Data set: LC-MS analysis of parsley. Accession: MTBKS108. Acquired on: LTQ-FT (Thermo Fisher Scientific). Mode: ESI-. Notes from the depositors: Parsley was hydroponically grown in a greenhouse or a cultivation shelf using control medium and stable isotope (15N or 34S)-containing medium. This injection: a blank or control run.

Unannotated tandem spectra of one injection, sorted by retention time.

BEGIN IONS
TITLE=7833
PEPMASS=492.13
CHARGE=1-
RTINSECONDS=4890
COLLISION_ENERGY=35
337.79 2
445.44 6
446.39 7
454.19 48
455.38 34
456.29 100
463.24 3
473.73 4
END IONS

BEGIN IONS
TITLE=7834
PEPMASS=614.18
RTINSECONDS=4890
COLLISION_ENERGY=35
459.13 16
540.48 27
568.34 34
569.33 14
571.28 54
586.07 21
592.19 17
595.81 73
596.73 30
613.82 100
END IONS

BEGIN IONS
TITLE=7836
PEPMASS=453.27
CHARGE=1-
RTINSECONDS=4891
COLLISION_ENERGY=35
407.35 100
434.98 7
END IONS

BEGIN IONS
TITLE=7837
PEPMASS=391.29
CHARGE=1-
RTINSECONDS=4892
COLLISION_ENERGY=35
243.34 2
327.47 21
337.34 7
345.23 100
346.97 4
372.52 9
373.25 21
374.23 5
375.39 3
390.92 2
END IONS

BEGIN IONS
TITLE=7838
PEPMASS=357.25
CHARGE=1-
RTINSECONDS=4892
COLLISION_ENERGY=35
227.15 3
242.98 4
271.30 5
285.27 5
297.41 6
299.32 5
313.33 4
323.28 13
339.35 100
341.31 13
END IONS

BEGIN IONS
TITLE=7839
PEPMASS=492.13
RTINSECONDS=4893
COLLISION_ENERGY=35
419.63 4
429.99 2
445.39 18
446.46 6
449.27 3
454.22 62
455.28 27
456.30 100
473.68 11
474.91 4
END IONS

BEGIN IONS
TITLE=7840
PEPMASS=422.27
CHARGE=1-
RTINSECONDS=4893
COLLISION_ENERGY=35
325.28 8
330.79 14
340.44 21
357.63 13
358.32 100
373.34 8
376.09 68
403.45 13
404.43 54
416.29 10
END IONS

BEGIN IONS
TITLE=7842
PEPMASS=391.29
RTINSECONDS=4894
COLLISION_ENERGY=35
153.07 4
253.24 3
261.35 2
305.12 2
327.37 14
337.32 3
345.22 100
355.42 2
373.36 26
END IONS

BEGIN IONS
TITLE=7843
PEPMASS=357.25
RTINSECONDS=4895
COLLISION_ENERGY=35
201.08 3
229.15 3
257.25 5
271.21 4
297.28 4
313.21 3
321.31 3
323.34 11
339.33 100
341.46 11
END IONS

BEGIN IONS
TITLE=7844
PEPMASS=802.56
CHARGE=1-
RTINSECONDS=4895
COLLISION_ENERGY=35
279.53 8
478.28 8
731.10 9
734.40 13
740.49 12
742.56 100
756.21 17
759.35 8
766.57 31
785.24 7
END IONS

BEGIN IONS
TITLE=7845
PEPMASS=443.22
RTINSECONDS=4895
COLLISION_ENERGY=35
161.03 22
245.27 20
353.53 63
387.34 89
389.28 17
396.14 19
399.60 24
407.20 24
425.05 100
425.80 20
END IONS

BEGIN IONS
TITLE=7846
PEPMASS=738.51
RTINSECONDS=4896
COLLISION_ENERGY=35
277.25 20
279.24 100
458.14 27
526.15 16
634.67 11
638.26 13
676.97 10
692.65 17
702.08 10
715.16 28
END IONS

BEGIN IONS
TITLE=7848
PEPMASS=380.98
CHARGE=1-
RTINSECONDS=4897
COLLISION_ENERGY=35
118.90 100
169.03 77
180.95 15
183.36 11
231.02 76
319.46 15
331.22 20
334.52 11
345.50 10
363.48 15
END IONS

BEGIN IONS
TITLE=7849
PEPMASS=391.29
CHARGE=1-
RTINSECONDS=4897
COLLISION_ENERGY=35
277.28 3
327.39 20
329.04 4
337.19 12
341.62 3
345.23 100
346.84 4
372.26 4
373.41 43
374.96 3
END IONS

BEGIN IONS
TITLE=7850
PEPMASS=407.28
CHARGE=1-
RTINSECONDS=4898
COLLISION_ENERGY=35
311.00 5
329.25 4
343.39 13
361.22 6
389.37 100
END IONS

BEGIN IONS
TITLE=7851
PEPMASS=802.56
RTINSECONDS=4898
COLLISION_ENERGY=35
438.24 6
456.24 4
733.83 6
742.65 100
756.39 47
758.29 22
764.36 12
784.37 4
785.44 17
802.32 11
END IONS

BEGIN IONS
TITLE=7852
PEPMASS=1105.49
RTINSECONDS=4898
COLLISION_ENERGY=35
876.24 52
1058.81 46
1085.24 62
1086.26 44
1086.92 100
1087.56 32
1103.79 33
END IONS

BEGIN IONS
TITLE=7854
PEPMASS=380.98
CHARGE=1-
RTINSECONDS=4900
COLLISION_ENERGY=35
118.98 75
168.91 95
180.82 9
231.08 100
319.67 9
335.08 15
345.90 9
363.25 47
373.43 7
381.05 15
END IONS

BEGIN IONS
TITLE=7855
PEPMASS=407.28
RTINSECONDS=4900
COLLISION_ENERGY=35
310.97 5
329.36 3
343.38 12
361.05 4
389.34 100
END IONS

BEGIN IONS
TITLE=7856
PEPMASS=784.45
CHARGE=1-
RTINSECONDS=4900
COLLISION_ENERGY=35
454.34 100
455.23 58
586.85 9
636.75 11
731.60 6
739.28 21
748.92 21
749.76 7
767.01 29
768.65 13
END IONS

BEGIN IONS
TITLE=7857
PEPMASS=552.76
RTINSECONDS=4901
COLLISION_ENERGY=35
203.83 8
221.94 68
456.26 100
457.38 12
487.87 11
506.99 7
514.22 20
516.29 22
517.38 7
535.02 18
END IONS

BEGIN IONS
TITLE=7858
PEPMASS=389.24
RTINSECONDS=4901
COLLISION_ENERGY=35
171.05 3
176.89 2
185.30 3
205.18 8
343.24 10
344.89 2
353.39 2
371.37 100
372.34 11
373.34 13
END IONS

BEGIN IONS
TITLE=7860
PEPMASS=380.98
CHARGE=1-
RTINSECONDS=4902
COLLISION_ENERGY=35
118.87 74
168.95 81
181.03 12
182.17 9
231.08 100
331.30 9
335.66 11
362.29 9
363.23 13
380.98 32
END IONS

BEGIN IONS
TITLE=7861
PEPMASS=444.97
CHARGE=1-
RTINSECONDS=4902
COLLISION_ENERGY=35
381.03 100
END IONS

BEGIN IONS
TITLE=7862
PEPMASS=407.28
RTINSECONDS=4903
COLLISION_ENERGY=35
310.96 4
343.41 13
361.11 4
389.34 100
END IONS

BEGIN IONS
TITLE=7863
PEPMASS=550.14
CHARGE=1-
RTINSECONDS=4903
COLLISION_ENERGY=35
201.87 28
219.93 57
454.22 100
494.35 5
502.89 9
504.40 10
512.17 6
514.27 48
531.44 10
532.99 8
END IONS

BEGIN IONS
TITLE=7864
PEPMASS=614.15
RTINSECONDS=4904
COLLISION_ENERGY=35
475.35 9
510.75 31
545.31 9
546.07 78
561.16 26
567.91 100
575.27 27
593.89 37
595.94 59
596.64 27
END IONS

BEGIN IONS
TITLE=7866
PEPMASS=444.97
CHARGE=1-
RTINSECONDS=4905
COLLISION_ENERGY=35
381.04 100
END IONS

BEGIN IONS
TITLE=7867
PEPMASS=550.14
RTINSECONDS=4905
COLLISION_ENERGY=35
201.79 9
219.92 60
406.02 7
453.71 10
454.34 100
460.16 7
512.25 6
514.08 47
532.18 17
535.41 7
END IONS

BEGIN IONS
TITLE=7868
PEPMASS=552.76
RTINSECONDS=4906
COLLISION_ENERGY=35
203.89 13
221.81 56
456.30 100
457.13 27
506.32 34
514.40 15
515.53 36
516.28 35
534.32 37
535.42 21
END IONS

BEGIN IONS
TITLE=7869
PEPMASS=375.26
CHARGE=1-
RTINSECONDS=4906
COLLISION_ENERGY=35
141.02 6
185.17 4
278.97 4
315.51 4
331.04 19
333.31 4
343.39 15
355.11 17
357.25 100
358.97 3
END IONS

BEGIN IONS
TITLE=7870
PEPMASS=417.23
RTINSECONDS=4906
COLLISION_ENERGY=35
253.58 12
289.63 21
327.66 12
339.45 12
353.33 33
357.70 11
371.31 17
373.26 50
388.95 14
399.25 100
END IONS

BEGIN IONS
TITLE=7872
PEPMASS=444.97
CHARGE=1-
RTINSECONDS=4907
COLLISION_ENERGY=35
381.08 100
END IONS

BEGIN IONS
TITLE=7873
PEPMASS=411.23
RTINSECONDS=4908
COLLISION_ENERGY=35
274.82 12
305.15 20
339.20 100
357.41 34
365.08 32
366.98 34
375.12 24
393.19 34
393.81 11
395.40 24
END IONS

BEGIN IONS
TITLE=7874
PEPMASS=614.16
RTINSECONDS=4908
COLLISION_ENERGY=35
345.08 62
353.67 87
393.99 66
429.89 94
503.19 54
568.16 90
596.45 100
599.47 85
605.30 87
610.87 80
END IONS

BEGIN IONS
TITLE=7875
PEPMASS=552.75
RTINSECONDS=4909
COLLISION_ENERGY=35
203.88 28
221.98 84
456.21 100
457.11 14
506.19 33
507.37 17
516.35 50
517.33 16
534.88 27
535.56 17
END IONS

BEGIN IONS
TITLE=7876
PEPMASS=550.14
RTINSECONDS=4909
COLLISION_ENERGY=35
200.95 6
201.83 27
219.80 66
280.12 9
454.32 100
494.43 8
504.21 7
512.22 17
514.24 55
532.21 13
END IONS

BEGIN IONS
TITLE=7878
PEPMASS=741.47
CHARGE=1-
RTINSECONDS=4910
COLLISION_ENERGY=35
277.22 18
281.55 3
483.41 13
505.40 100
587.54 3
698.06 4
705.28 3
722.90 4
END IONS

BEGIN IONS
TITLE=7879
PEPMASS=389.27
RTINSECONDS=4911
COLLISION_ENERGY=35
171.29 4
205.04 2
325.33 3
327.36 3
343.23 12
345.22 2
353.36 3
371.35 100
372.37 12
373.35 11
END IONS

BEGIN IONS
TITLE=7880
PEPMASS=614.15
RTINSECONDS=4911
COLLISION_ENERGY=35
232.75 83
497.05 32
546.09 37
555.33 33
558.85 38
577.38 100
578.46 53
596.41 59
609.71 31
614.45 70
END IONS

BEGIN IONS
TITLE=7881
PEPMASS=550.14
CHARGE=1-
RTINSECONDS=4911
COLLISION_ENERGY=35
203.96 8
219.85 11
221.85 35
456.30 100
464.64 7
480.04 7
507.41 12
508.34 8
515.76 13
534.04 8
END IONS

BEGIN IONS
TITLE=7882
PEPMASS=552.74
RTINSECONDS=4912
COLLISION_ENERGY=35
203.76 20
221.77 80
456.36 100
457.32 43
506.23 14
508.29 18
514.59 27
516.21 64
534.46 40
552.89 14
END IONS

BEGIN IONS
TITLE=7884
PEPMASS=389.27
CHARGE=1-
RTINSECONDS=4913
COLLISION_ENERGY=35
325.33 2
343.28 10
353.37 4
355.39 3
371.33 100
372.42 8
373.39 14
374.17 4
END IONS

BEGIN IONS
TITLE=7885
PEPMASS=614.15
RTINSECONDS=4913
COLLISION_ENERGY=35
498.70 32
517.45 47
539.04 35
546.13 100
566.98 37
568.04 56
586.20 37
596.17 82
599.20 32
613.80 94
END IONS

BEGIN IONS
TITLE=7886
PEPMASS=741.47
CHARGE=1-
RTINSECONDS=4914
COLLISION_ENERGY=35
255.34 4
277.34 13
483.36 14
505.45 100
697.24 4
738.96 2
END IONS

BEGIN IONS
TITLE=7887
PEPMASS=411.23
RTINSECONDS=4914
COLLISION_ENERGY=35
321.14 28
339.36 100
357.51 63
365.33 27
367.33 77
368.23 26
375.34 47
392.73 90
393.37 35
411.13 26
END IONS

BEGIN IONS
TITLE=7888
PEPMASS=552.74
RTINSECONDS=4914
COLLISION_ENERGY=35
203.83 30
219.86 11
221.83 91
456.26 100
457.19 19
507.24 16
508.14 36
514.31 23
516.19 71
534.12 20
END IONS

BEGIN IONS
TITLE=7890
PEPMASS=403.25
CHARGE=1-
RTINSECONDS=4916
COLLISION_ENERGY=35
136.97 3
301.20 5
341.42 24
343.30 3
358.56 14
359.26 100
369.40 4
376.91 3
387.33 56
389.47 6
END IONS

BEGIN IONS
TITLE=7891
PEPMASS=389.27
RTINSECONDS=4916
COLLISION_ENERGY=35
325.33 2
343.22 9
353.17 4
369.08 2
371.30 100
372.41 15
373.41 13
END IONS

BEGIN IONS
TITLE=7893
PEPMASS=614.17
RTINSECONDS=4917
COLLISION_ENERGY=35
567.68 92
568.37 92
569.32 33
570.25 35
580.98 84
587.88 33
595.79 84
597.15 100
605.17 24
606.78 46
END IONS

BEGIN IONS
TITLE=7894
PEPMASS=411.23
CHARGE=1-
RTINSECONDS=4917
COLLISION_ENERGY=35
339.26 100
347.09 33
349.46 19
357.40 72
365.07 32
367.11 55
375.33 66
392.73 30
393.51 54
395.48 21
END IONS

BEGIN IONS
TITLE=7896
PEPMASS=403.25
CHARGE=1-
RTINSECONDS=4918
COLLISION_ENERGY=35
296.52 3
323.24 3
333.73 3
341.44 36
359.28 100
361.24 3
367.22 3
387.39 39
389.41 3
END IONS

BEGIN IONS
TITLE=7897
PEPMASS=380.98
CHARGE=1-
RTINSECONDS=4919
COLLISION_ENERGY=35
231.00 47
287.28 83
307.89 41
313.07 53
313.89 100
336.13 52
337.36 52
338.36 79
363.79 88
364.45 48
END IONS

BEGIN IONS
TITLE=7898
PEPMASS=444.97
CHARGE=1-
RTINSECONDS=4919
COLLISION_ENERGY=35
381.31 21
382.09 100
409.24 3
429.25 2
END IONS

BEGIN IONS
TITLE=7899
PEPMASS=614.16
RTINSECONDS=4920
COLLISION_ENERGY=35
328.30 33
518.37 24
522.04 22
552.58 36
554.90 46
568.08 100
571.83 61
578.31 22
596.15 87
599.43 33
END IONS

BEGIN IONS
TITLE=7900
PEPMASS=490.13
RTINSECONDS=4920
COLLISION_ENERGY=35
443.33 3
444.47 3
445.35 4
454.29 100
455.30 3
471.67 2
472.41 3
474.07 2
480.76 2
END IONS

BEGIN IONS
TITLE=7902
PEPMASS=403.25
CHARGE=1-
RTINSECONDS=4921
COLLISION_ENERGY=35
292.98 2
339.38 58
355.80 3
357.22 100
360.22 2
367.12 4
385.16 32
385.96 3
387.38 9
END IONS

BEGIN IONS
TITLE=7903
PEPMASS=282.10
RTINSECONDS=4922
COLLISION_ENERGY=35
236.06 4
238.12 100
239.10 2
264.11 58
END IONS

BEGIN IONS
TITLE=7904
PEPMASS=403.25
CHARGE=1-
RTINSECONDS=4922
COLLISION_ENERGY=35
257.42 4
315.20 3
327.40 3
329.53 7
341.39 53
359.24 100
360.86 3
361.56 4
387.31 89
389.32 5
END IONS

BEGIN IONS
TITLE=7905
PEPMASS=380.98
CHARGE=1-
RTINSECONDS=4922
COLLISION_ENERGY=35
169.10 26
232.02 22
293.28 37
314.13 32
337.04 48
337.87 27
339.02 55
363.28 30
363.94 100
364.60 29
END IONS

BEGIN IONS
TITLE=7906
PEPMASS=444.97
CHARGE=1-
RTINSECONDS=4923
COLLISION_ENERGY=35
339.37 3
353.26 2
381.29 33
382.13 100
399.27 10
400.62 4
401.41 5
427.31 9
428.49 4
END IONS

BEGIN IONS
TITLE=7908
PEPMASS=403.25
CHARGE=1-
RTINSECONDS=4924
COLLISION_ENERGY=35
303.29 2
339.30 62
357.27 100
359.21 4
367.34 3
385.13 20
387.62 8
END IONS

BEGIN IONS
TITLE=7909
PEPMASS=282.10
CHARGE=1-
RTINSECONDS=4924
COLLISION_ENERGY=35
238.17 100
264.07 66
END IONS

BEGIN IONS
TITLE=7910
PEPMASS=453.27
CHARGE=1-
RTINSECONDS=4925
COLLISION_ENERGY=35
407.39 100
435.05 8
END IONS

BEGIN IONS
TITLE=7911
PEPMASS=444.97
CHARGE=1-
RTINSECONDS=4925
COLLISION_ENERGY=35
380.98 18
382.06 100
399.45 11
400.46 4
402.81 4
409.85 4
427.72 7
END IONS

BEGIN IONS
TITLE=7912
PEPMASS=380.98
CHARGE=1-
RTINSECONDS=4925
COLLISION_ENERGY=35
231.00 74
307.24 32
336.00 66
337.04 55
338.01 100
346.00 45
355.04 56
361.97 30
363.47 88
364.14 54
END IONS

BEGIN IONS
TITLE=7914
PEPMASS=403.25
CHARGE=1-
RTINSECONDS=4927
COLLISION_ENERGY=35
153.00 3
321.29 8
335.32 2
339.24 68
341.35 6
357.16 100
367.38 3
375.27 3
385.19 27
387.50 5
END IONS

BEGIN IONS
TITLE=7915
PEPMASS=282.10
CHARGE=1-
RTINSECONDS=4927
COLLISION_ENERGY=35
221.16 2
236.08 2
238.12 100
264.14 62
END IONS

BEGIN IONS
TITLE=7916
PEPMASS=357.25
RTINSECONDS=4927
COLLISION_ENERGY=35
215.08 3
229.21 5
243.25 3
257.16 6
271.22 4
285.26 4
297.29 6
323.27 12
339.35 100
341.32 7
END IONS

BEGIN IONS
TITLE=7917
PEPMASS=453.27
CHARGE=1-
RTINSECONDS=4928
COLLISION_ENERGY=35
407.34 100
435.07 8
END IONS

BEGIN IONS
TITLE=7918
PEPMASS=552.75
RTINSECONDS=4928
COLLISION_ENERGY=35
203.78 23
221.70 44
456.27 100
457.27 23
506.44 13
507.21 17
508.31 9
531.23 13
534.03 8
552.70 10
END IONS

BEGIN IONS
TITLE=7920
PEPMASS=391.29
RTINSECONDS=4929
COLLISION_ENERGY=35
288.91 3
299.33 2
327.30 21
337.22 4
345.27 100
355.67 2
372.43 2
373.37 18
375.93 3
END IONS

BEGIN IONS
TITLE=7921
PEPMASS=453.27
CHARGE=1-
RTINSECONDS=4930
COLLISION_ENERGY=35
407.41 100
435.07 6
END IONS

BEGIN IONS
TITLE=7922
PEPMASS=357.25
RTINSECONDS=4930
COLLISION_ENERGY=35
215.22 5
229.09 5
257.30 5
271.15 7
285.34 5
299.32 9
313.01 5
323.31 17
339.36 100
341.30 7
END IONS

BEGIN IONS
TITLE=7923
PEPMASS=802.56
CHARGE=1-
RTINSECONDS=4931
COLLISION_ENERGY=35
456.40 7
458.16 9
472.18 4
513.20 6
648.62 3
742.62 100
756.42 14
766.43 4
768.90 8
783.43 5
END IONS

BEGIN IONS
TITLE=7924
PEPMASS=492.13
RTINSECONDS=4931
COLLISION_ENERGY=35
325.82 3
391.28 3
445.54 6
446.49 4
447.79 3
454.23 36
455.21 15
456.21 100
473.54 5
474.26 3
END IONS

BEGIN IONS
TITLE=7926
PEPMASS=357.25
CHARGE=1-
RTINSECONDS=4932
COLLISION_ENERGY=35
257.11 3
269.23 3
271.19 4
285.19 7
299.26 7
311.15 4
313.18 8
323.31 19
339.28 100
341.33 15
END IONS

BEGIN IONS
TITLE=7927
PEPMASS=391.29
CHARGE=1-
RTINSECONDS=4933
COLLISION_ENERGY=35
297.65 2
327.50 18
329.48 3
337.35 10
345.30 100
347.35 8
353.33 2
355.47 5
373.13 29
END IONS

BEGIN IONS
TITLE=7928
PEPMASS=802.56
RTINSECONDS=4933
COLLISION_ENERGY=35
470.94 3
649.35 4
692.52 4
704.93 3
741.99 18
742.68 100
756.41 25
763.14 3
783.00 6
785.78 5
END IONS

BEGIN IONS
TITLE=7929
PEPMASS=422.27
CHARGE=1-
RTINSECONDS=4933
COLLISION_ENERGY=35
269.72 22
326.47 17
340.50 11
355.06 12
358.45 100
375.28 24
376.05 60
385.87 23
404.97 42
413.54 27
END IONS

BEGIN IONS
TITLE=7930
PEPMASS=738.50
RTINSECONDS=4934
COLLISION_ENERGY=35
279.36 100
458.46 9
476.48 11
641.83 13
653.48 9
694.32 14
694.94 8
710.26 10
720.29 9
738.82 36
END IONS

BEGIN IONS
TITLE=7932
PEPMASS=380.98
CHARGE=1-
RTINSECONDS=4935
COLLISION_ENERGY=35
118.94 100
168.98 41
231.04 67
312.36 19
336.35 19
361.23 23
362.39 36
363.18 64
365.29 25
380.99 34
END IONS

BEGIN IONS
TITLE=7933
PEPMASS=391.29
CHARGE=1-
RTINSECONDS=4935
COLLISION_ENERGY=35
311.39 3
316.97 3
327.29 33
345.19 100
346.03 3
347.18 3
355.12 4
373.37 33
374.33 3
375.21 3
END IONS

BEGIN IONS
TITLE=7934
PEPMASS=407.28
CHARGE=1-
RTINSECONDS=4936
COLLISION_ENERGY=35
310.98 5
329.36 5
343.36 17
361.18 10
389.45 100
END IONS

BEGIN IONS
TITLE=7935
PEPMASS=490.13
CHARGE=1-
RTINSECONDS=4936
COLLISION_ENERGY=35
153.15 3
443.30 3
444.30 5
454.25 100
472.17 7
473.23 3
END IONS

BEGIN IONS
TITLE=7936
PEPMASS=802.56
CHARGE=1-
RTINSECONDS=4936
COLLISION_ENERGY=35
576.27 2
692.05 3
742.55 100
744.22 4
746.73 5
756.37 16
758.23 2
766.16 2
783.73 11
END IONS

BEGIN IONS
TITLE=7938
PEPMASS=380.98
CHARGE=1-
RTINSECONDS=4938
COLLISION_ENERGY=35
119.03 52
152.91 38
168.97 100
230.94 30
231.96 19
313.34 34
335.20 23
361.08 18
362.47 31
381.05 23
END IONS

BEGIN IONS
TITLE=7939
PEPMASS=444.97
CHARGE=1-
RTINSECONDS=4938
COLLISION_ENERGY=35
381.08 100
END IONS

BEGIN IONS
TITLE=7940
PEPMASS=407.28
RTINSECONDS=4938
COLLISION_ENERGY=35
311.06 5
329.36 5
343.28 19
360.61 2
361.37 4
363.23 2
389.39 100
END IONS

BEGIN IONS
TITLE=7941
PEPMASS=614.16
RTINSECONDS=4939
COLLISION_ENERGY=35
355.32 45
469.39 43
496.95 32
547.02 24
553.26 33
567.51 57
572.70 30
578.34 98
596.20 100
605.11 59
END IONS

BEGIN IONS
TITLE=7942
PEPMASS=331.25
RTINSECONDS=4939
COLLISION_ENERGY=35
251.26 3
267.44 4
268.24 5
285.11 6
313.24 100
END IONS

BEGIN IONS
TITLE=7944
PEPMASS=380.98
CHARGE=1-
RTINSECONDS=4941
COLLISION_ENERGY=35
118.97 28
168.99 100
231.06 32
313.44 46
319.18 13
337.30 33
341.07 11
362.53 37
363.23 57
364.00 14
END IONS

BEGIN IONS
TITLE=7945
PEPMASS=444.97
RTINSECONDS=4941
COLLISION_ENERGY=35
381.07 100
END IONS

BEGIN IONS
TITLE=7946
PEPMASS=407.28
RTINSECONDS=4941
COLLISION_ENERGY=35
310.96 6
329.41 4
343.42 22
361.08 9
389.37 100
END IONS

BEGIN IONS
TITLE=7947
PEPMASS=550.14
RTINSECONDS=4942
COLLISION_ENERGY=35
201.80 14
219.80 61
338.41 5
406.96 5
454.31 100
491.53 10
506.59 8
514.46 27
532.10 7
532.88 11
END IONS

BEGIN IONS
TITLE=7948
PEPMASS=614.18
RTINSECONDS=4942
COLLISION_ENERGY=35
269.76 40
376.96 38
541.68 34
567.46 69
568.42 85
570.08 100
578.50 80
595.95 50
596.70 34
613.97 40
END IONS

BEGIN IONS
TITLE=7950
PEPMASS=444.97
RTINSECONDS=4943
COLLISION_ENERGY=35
381.06 100
END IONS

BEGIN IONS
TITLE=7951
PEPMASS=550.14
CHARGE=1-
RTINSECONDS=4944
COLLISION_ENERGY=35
201.85 9
219.94 47
412.10 4
454.18 100
482.03 4
504.16 6
506.00 7
512.17 10
514.39 20
531.38 4
END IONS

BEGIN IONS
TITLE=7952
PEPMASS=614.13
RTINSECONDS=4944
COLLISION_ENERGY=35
231.08 24
546.28 50
553.50 26
554.36 24
567.92 100
569.62 30
572.14 21
577.86 18
596.40 27
597.60 19
END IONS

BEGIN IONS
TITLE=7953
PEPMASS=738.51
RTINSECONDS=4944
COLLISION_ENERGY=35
279.26 100
458.22 29
476.39 10
602.28 25
692.31 20
694.66 9
695.66 9
716.82 12
720.27 23
738.64 11
END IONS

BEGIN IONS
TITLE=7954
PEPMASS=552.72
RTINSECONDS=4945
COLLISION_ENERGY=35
203.87 19
219.75 13
221.22 10
221.94 64
456.20 100
457.17 21
506.29 10
516.25 18
517.22 13
524.90 13
END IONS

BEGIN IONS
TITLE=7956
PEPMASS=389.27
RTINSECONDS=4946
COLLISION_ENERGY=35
315.72 2
343.19 10
346.03 2
371.39 100
372.41 15
373.36 17
374.41 2
END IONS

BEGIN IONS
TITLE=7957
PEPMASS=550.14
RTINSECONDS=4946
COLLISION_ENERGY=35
201.86 16
219.88 72
246.01 6
454.26 100
503.48 5
506.57 5
511.43 5
514.31 26
531.59 7
532.65 20
END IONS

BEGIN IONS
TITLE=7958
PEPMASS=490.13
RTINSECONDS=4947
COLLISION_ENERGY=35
401.04 2
443.43 5
444.19 6
445.61 3
452.17 4
453.70 10
454.35 100
471.20 4
473.19 3
END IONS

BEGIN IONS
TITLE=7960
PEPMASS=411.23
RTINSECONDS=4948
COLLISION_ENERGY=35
247.15 19
339.42 100
357.64 40
365.07 54
367.18 77
390.35 27
392.32 64
393.22 97
395.27 62
396.42 19
END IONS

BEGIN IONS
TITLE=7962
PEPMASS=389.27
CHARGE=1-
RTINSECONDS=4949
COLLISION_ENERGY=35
185.29 3
293.10 3
343.11 10
345.32 3
353.43 3
371.31 100
372.39 11
373.42 8
374.38 2
END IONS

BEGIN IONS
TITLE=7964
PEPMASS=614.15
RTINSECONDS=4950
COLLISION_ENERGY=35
518.32 20
545.30 36
552.41 23
568.26 100
571.13 38
578.28 38
586.41 21
591.78 22
595.50 35
596.49 24
END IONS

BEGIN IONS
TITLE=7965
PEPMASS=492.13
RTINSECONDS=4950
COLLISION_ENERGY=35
227.95 2
424.45 4
445.68 10
454.31 34
455.34 20
456.28 100
473.71 5
474.62 4
END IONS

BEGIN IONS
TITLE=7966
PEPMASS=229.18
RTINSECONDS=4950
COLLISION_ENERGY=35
151.06 8
155.38 12
167.20 11
183.09 52
185.17 6
199.11 8
209.07 59
211.10 100
213.14 6
228.98 19
END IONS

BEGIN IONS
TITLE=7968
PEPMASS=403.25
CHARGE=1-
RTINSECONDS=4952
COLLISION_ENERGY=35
259.28 2
301.27 3
307.29 3
341.33 51
351.22 5
358.77 13
359.37 100
369.24 3
387.36 68
389.19 4
END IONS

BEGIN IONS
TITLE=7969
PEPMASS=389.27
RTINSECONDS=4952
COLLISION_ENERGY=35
343.27 7
344.67 3
371.31 100
372.37 17
373.42 16
374.34 3
END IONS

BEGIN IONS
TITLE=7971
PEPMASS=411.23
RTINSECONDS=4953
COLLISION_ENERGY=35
212.74 14
321.20 51
339.27 100
357.36 54
367.31 57
373.12 32
390.60 35
391.89 23
392.98 72
395.07 39
END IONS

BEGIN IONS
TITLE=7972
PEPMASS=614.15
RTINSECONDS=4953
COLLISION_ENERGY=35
287.23 40
529.02 52
552.77 72
553.69 50
567.21 57
568.17 78
569.14 72
577.59 83
595.95 62
596.70 100
END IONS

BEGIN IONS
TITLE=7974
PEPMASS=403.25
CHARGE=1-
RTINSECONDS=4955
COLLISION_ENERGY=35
273.26 3
308.98 2
317.57 2
341.38 31
343.61 3
359.27 100
361.25 3
387.40 24
END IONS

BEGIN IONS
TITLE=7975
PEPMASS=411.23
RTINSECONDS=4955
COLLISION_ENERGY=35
281.43 21
321.13 34
339.23 100
345.22 16
356.79 13
357.42 49
367.49 17
375.20 14
390.84 18
393.17 85
END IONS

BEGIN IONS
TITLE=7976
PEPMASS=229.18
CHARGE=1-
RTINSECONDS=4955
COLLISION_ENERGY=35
92.94 7
142.75 4
157.09 10
168.83 5
181.03 7
183.21 68
185.09 19
185.95 10
209.11 53
211.03 100
END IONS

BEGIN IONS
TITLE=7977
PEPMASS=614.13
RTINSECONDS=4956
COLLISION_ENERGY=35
420.39 36
427.33 23
560.39 36
567.45 40
568.46 46
570.40 67
578.23 33
596.03 100
598.09 32
613.92 45
END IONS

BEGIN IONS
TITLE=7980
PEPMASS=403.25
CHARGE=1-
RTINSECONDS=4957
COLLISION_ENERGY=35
259.15 5
321.50 4
323.18 17
339.25 76
343.26 9
357.24 100
359.32 6
385.29 40
386.12 5
387.41 14
END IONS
